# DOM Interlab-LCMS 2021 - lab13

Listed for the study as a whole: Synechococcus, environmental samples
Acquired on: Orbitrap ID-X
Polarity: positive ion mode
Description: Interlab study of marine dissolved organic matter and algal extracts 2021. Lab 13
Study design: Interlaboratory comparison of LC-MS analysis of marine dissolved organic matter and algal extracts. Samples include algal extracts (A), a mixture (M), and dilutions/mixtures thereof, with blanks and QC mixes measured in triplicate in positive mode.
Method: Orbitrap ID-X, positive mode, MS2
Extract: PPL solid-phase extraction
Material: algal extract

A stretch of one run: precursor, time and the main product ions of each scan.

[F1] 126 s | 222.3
#mz	norm. int.
55.0	8
58.1	46
59.1	7
71.0	6
83.9	4
91.1	31
96.1	11
107.2	8
112.1	87
113.1	9
118.2	7
119.2	46
130.1	14
135.2	29
135.3	5
140.1	49
141.1	12
148.2	5
158.1	21
163.2	17
173.5	13
176.3	5
178.3	32
181.3	30
204.3	10
222.3	100
222.4	54
222.4	8

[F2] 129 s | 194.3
#mz	norm. int.
58.1	13
71.0	13
71.0	4
89.0	10
89.1	3
107.2	9
107.2	2
109.1	2
112.1	34
122.2	5
130.1	20
130.1	3
130.1	2
135.2	46
148.3	3
149.2	8
152.2	2
153.1	3
165.2	4
170.4	2
171.1	2
173.5	3
173.5	7
176.3	6
176.3	3
194.3	4
194.3	100
194.3	4

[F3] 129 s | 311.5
#mz	norm. int.
64.1	5
67.1	5
69.1	8
72.7	6
79.1	7
92.1	6
95.2	7
109.2	7
112.8	7
121.3	6
135.2	79
147.2	6
161.3	100
170.1	6
173.5	15
177.2	12
205.4	5
209.3	51
221.8	7
229.8	6
237.3	36
255.4	11
270.5	12
311.5	68

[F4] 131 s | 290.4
#mz	norm. int.
84.1	10
96.1	8
98.2	5
105.1	11
109.1	6
126.2	28
138.2	100
144.2	25
168.2	11
173.5	7
186.3	15
204.3	11
205.1	5
209.3	6
232.3	43
250.1	10
250.3	22
268.2	6
273.2	5

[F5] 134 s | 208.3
#mz	norm. int.
85.0	22
103.1	4
121.1	2
121.2	10
126.1	3
144.1	3
150.2	1
165.2	2
166.3	3
167.2	1
208.2	2
208.3	100

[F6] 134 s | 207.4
#mz	norm. int.
57.1	17
85.0	100
89.1	18
103.1	17
121.1	6
121.2	8
126.1	17
144.1	13
161.3	5
167.2	5
173.5	7
190.2	7
207.3	5
207.3	6
207.3	7
207.4	16

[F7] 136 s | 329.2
#mz	norm. int.
99.1	55
173.5	21
175.2	6
209.1	12
227.1	79
237.1	11
250.2	5
253.2	4
255.1	37
265.1	24
283.2	100
284.2	6
306.2	6

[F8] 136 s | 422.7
#mz	norm. int.
70.3	5
71.2	10
81.9	5
103.4	5
105.4	4
127.2	5
146.9	6
149.2	100
150.2	6
167.2	18
173.5	9
188.7	5
212.5	5
278.9	5
279.4	6
417.6	5

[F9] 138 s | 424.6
#mz	norm. int.
72.2	6
94.1	5
95.2	6
115.2	6
172.0	6
173.5	41
183.3	10
268.8	6
303.4	7
321.4	81
322.8	6
337.5	7
353.7	6
380.6	100
381.6	19
424.6	40

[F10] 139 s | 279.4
#mz	norm. int.
58.1	16
76.3	17
79.6	16
89.4	16
94.1	20
123.4	16
131.6	17
146.8	23
149.2	39
150.2	61
154.2	16
172.1	20
173.5	29
174.6	16
184.5	16
186.7	16
187.2	16
194.1	21
202.2	26
212.2	22
219.3	75
220.3	100
240.1	19
253.2	26

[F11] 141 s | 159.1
#mz	norm. int.
50.3	6
51.0	5
56.0	100
57.0	6
58.7	5
61.1	5
73.0	18
91.0	24
94.6	7
95.2	7
108.1	12
109.1	7
114.1	7
115.1	70
117.0	7
118.1	6
126.1	12
136.1	17
138.1	11
142.3	6

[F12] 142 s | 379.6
#mz	norm. int.
71.2	10
71.5	5
89.1	5
173.5	14
173.5	11
190.3	5
200.6	5
232.3	47
233.3	78
233.8	5
250.3	40
251.3	100

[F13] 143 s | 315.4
#mz	norm. int.
105.1	22
124.2	4
149.2	100
173.5	10
252.1	4
315.5	6

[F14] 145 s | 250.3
#mz	norm. int.
99.1	6
105.1	32
116.1	4
124.1	12
168.1	5
173.5	13
177.2	4
186.2	11
203.3	10
204.1	12
204.3	31
222.3	5
227.2	15
232.3	100
250.3	35
250.4	16
250.4	6

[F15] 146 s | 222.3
#mz	norm. int.
55.0	7
58.1	43
59.1	9
91.1	29
96.1	8
107.2	5
107.2	6
112.1	77
113.1	9
118.2	12
119.2	49
130.1	11
135.2	31
140.1	45
141.1	8
158.1	16
159.1	8
163.2	21
173.5	11
178.3	35
180.2	16
181.3	27
204.3	11
208.3	14
222.3	7
222.3	100
222.4	15
222.4	15

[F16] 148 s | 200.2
#mz	norm. int.
56.0	45
73.0	8
91.0	8
97.1	5
108.1	5
115.1	100
126.1	8
129.1	7
136.1	22
138.1	6
154.1	22
159.1	21
177.1	13

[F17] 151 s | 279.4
#mz	norm. int.
57.1	2
149.2	20
173.5	2
219.3	40
220.3	2
279.4	100
279.5	2
279.5	2

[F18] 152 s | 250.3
#mz	norm. int.
81.2	4
104.2	5
105.1	40
124.1	11
168.1	8
173.5	10
177.2	12
186.1	12
203.3	9
204.1	6
204.3	52
209.2	16
209.3	7
222.3	5
232.3	100
250.3	37
250.4	12
250.4	4

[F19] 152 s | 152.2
#mz	norm. int.
99.6	2
108.6	3
110.2	13
126.2	3
134.2	51
152.2	100
152.3	7

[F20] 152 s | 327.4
#mz	norm. int.
95.1	17
95.1	5
95.8	3
98.6	4
99.1	43
121.8	4
131.2	3
140.1	3
152.2	12
153.2	13
154.2	5
161.3	6
162.6	4
173.5	12
173.6	4
175.2	6
207.1	9
216.3	4
225.1	6
233.3	24
235.1	5
251.3	8
263.1	10
264.1	10
281.2	6
327.4	100
327.5	5
327.6	5

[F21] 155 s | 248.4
#mz	norm. int.
58.1	3
67.2	2
68.5	2
82.0	2
100.2	8
102.2	2
113.7	2
146.4	2
149.3	22
173.5	5
212.4	2
231.3	2
248.4	4
248.4	3
248.4	19
248.4	100
248.4	2
248.5	4

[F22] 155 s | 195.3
#mz	norm. int.
69.1	6
72.0	12
73.0	38
89.1	74
91.0	26
93.2	7
110.1	16
110.2	12
113.1	13
114.1	85
115.1	4
121.2	5
131.1	4
132.1	17
133.2	17
135.3	4
136.2	9
138.2	79
149.2	5
154.1	5
173.5	7
177.1	4
177.3	5
195.3	100
195.3	4
195.3	21
195.3	5
195.3	32

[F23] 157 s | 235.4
#mz	norm. int.
58.1	2
59.2	2
67.0	2
84.9	2
87.1	3
91.1	2
95.2	2
110.1	4
114.1	3
115.1	2
119.2	2
130.0	2
149.1	2
149.3	23
167.2	4
173.5	8
177.1	4
189.1	5
194.1	4
195.2	4
195.3	3
199.1	2
208.2	12
212.2	7
217.4	3
219.7	3
235.4	100
235.4	3

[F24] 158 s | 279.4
#mz	norm. int.
57.1	2
149.2	22
173.5	3
219.3	46
279.4	100
279.5	2

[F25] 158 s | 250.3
#mz	norm. int.
105.1	30
124.1	11
168.1	12
173.5	11
177.2	9
186.1	13
186.2	6
203.3	6
204.1	11
204.3	40
209.2	17
222.3	4
227.2	5
232.3	100
250.3	31
250.4	13
250.4	4

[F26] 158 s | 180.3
#mz	norm. int.
53.7	2
56.0	2
57.0	16
60.7	2
63.0	2
65.0	2
71.3	2
84.5	2
94.6	2
98.1	3
104.2	2
112.1	4
114.1	12
117.1	8
120.2	21
132.1	3
134.2	3
135.2	3
137.2	16
152.3	2
162.3	4
162.6	2
163.2	15
173.5	4
180.3	100
180.3	5

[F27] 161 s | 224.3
#mz	norm. int.
57.0	6
58.1	6
73.0	9
79.1	9
91.0	6
91.1	6
93.2	30
114.1	100
121.2	13
132.1	55
142.1	32
155.1	6
156.1	6
160.1	56
165.2	20
178.1	4
183.2	6
224.3	52

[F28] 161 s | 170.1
#mz	norm. int.
56.0	37
93.1	5
97.1	31
115.1	100
129.1	54
129.1	5
138.1	5
147.1	14
170.3	22
170.3	4
170.3	7

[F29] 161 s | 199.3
#mz	norm. int.
56.0	51
59.1	39
73.0	7
74.2	46
81.2	5
91.0	8
95.2	8
97.1	5
98.2	7
100.2	9
108.1	7
115.1	100
123.2	9
126.1	7
129.1	6
136.1	24
138.1	6
139.2	4
141.2	7
154.1	19
158.2	6
158.3	5
159.1	17
173.5	8
177.1	9
199.3	22
199.4	15

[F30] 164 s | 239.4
#mz	norm. int.
89.1	100
130.1	5
133.2	34
158.1	4
173.5	11
177.3	5
239.4	12
239.4	10

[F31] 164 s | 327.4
#mz	norm. int.
68.8	3
95.1	16
95.1	6
99.1	41
109.2	5
113.2	3
124.4	3
135.2	4
152.2	7
153.2	9
161.3	4
171.2	5
173.5	13
175.2	7
188.5	3
207.1	5
215.3	3
225.1	4
228.3	6
233.3	24
245.1	4
249.3	4
251.3	12
263.1	9
264.1	5
270.9	3
327.4	100
327.6	4

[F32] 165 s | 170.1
#mz	norm. int.
67.1	8
72.0	21
73.0	7
89.2	5
90.0	24
108.1	59
109.2	7
126.1	30
131.1	100
131.2	5
149.1	52

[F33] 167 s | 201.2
#mz	norm. int.
56.0	7
72.1	41
73.0	9
81.2	8
91.0	6
91.1	5
95.2	14
98.2	8
114.1	23
115.1	15
116.1	5
116.1	12
119.2	5
123.2	20
132.1	100
133.1	12
142.1	6
150.1	57
151.2	15
155.1	6
156.1	18
160.1	21
173.2	10
173.5	13
178.1	17
178.2	24
201.2	8
201.4	16

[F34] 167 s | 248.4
#mz	norm. int.
55.0	1
69.2	1
85.0	1
88.2	1
100.2	8
100.6	1
139.2	1
149.3	20
172.3	3
173.5	2
174.3	2
186.3	6
195.7	1
212.4	9
230.4	4
230.8	1
248.4	14
248.4	100
248.5	4

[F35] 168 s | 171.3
#mz	norm. int.
51.0	1
55.1	9
57.1	3
58.1	1
72.0	2
72.1	26
81.2	2
83.2	8
85.2	2
89.2	21
90.0	3
93.2	2
98.2	2
107.2	2
108.1	3
111.2	2
126.1	5
131.1	2
135.5	1
144.5	2
148.2	2
149.1	11
153.3	11
159.1	1
171.3	100

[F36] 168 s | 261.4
#mz	norm. int.
69.1	5
84.1	41
86.2	100
130.2	16
132.2	55
170.3	5
198.3	20
244.4	15
261.4	19

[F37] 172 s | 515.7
#mz	norm. int.
75.4	3
86.4	2
90.3	2
103.1	2
106.1	3
112.5	3
116.4	3
123.3	2
173.5	22
238.0	2
312.4	14
313.4	4
348.0	2
355.6	3
425.4	2
500.3	2
515.7	100

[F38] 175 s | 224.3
#mz	norm. int.
57.0	6
58.1	8
60.1	5
73.0	11
79.1	11
91.0	5
91.1	6
93.2	36
114.1	100
121.2	16
132.1	55
142.1	36
155.1	6
156.1	7
160.1	58
165.2	24
178.1	5
183.2	5
201.2	4
224.4	59

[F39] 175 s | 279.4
#mz	norm. int.
57.1	3
149.2	20
173.5	2
201.2	11
219.3	36
279.4	100
279.5	3

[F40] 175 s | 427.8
#mz	norm. int.
71.2	75
85.2	70
101.2	57
109.6	7
111.2	64
125.0	6
129.2	100
130.2	8
136.4	7
141.3	10
147.2	68
155.3	7
173.5	14
225.7	7
234.0	7
242.5	7
269.5	39
277.0	6
287.5	9
303.2	7

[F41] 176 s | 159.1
#mz	norm. int.
52.9	6
57.0	29
60.1	6
62.7	7
65.4	6
65.5	5
71.4	6
73.0	23
78.8	6
82.4	6
82.5	6
88.3	5
89.1	5
91.0	18
93.1	6
95.7	7
114.1	100
114.2	7
116.1	9
132.1	56
140.8	6
150.1	18
151.5	7
159.3	6

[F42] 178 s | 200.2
#mz	norm. int.
56.0	44
73.0	8
91.0	6
97.1	7
108.1	6
115.1	100
126.1	6
129.1	7
136.1	24
138.1	9
154.1	21
159.1	21
173.5	4
177.1	13

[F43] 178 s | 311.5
#mz	norm. int.
69.1	8
81.2	11
88.1	7
95.2	10
102.9	6
116.4	6
135.2	81
147.1	5
149.3	6
151.3	6
161.3	97
164.9	7
173.5	19
177.2	9
179.6	6
191.3	6
209.3	58
237.3	39
255.4	10
270.5	11
311.5	100
311.5	7

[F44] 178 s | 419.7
#mz	norm. int.
71.2	57
85.2	34
149.2	100
150.2	6
167.2	5
173.5	20
201.3	4
402.6	7

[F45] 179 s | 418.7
#mz	norm. int.
71.2	61
84.1	6
85.2	39
89.9	6
101.2	10
111.2	28
129.2	40
147.2	21
147.3	6
149.2	100
153.2	6
173.5	7
173.5	6
173.5	12
183.3	20
201.3	86
221.0	7
329.5	8
399.3	8
401.6	51
402.6	17
408.1	7

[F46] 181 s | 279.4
#mz	norm. int.
57.1	2
149.2	19
173.5	3
201.2	2
219.3	44
279.4	100

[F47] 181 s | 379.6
#mz	norm. int.
71.2	12
85.3	6
91.9	6
93.4	6
105.1	5
115.2	6
130.8	6
167.3	7
173.5	19
182.3	6
205.3	6
205.7	6
209.8	5
223.3	6
232.3	34
233.3	84
234.3	8
250.3	47
251.3	100
252.3	11
363.7	6

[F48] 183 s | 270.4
#mz	norm. int.
83.4	3
95.2	4
100.4	3
103.1	5
106.2	4
119.2	16
125.2	3
134.2	6
168.6	3
173.5	26
183.1	3
190.4	3
195.3	4
212.3	5
224.3	3
247.2	3
252.5	3
270.4	100
270.5	12

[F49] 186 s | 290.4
#mz	norm. int.
96.1	8
98.2	9
105.1	20
126.2	15
127.2	23
138.2	82
139.2	100
144.2	25
145.2	25
168.2	8
169.2	18
173.5	12
186.3	12
187.3	15
204.3	21
232.3	63
250.3	40
251.3	19
268.2	4

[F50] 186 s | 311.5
#mz	norm. int.
60.4	5
60.8	5
71.2	6
97.2	5
97.9	5
130.7	5
135.2	72
161.3	100
173.5	16
176.5	5
177.2	10
184.2	5
191.3	6
209.3	55
237.3	39
270.5	10
311.5	76
311.6	5

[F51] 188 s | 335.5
#mz	norm. int.
86.2	10
98.2	6
126.2	14
132.2	6
138.2	100
144.2	18
168.2	23
173.5	18
186.3	43
290.4	39
291.4	7
